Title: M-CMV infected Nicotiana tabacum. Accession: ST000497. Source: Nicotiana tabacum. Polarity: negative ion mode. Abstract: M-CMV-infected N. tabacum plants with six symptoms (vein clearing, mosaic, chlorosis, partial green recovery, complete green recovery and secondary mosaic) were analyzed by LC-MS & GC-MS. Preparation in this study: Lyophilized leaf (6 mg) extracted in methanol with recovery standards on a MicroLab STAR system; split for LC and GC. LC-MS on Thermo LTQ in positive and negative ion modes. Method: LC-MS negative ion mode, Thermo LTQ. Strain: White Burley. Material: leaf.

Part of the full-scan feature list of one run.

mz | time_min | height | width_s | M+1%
663.1 | 0.74 | 1.2e3 | 3 | -
539.1 | 0.74 | 1.1e3 | 3 | -
674.1 | 0.74 | 9.6e2 | 4 | -
552.7 | 0.75 | 5.4e3 | 2 | 37
240.1 | 0.75 | 3.7e3 | 4 | -
493.0 | 0.75 | 3.0e3 | 4 | 53
514.7 | 0.75 | 2.4e3 | 2 | -
496.8 | 0.75 | 2.0e3 | 6 | -
511.2 | 0.75 | 1.6e3 | 3 | -
659.0 | 0.75 | 1.6e3 | 3 | -
640.0 | 0.75 | 1.6e3 | 3 | -
616.0 | 0.75 | 1.5e3 | 3 | -
610.0 | 0.75 | 1.3e3 | 3 | -
521.1 | 0.75 | 1.2e3 | 5 | -
870.3 | 0.75 | 1.1e3 | 2 | -
750.7 | 0.75 | 1.1e3 | 5 | -
645.9 | 0.75 | 1.1e3 | 3 | -
752.5 | 0.75 | 1.0e3 | 4 | -
607.9 | 0.75 | 9.3e2 | 4 | -
536.9 | 0.76 | 3.3e3 | 3 | 41
461.1 | 0.76 | 3.1e3 | 3 | -
345.9 | 0.76 | 2.8e3 | 7 | -
316.2 | 0.76 | 2.5e3 | 4 | -
535.0 | 0.76 | 2.5e3 | 4 | -
500.3 | 0.76 | 2.4e3 | 2 | -
352.4 | 0.76 | 2.4e3 | 2 | -
831.0 | 0.76 | 2.1e3 | 2 | -
265.0 | 0.76 | 2.0e3 | 8 | -
495.0 | 0.76 | 2.0e3 | 5 | -
440.2 | 0.76 | 1.8e3 | 9 | -
490.2 | 0.76 | 1.7e3 | 5 | -
614.8 | 0.76 | 1.6e3 | 4 | -
595.2 | 0.76 | 1.5e3 | 3 | -
594.1 | 0.76 | 1.4e3 | 3 | -
764.2 | 0.76 | 1.2e3 | 5 | -
627.0 | 0.76 | 1.2e3 | 2 | -
861.9 | 0.76 | 1.1e3 | 3 | -
391.0 | 0.76 | 4.7e3 | 3 | -
291.1 | 0.76 | 4.6e3 | 3 | -
374.9 | 0.76 | 3.7e3 | 2 | -
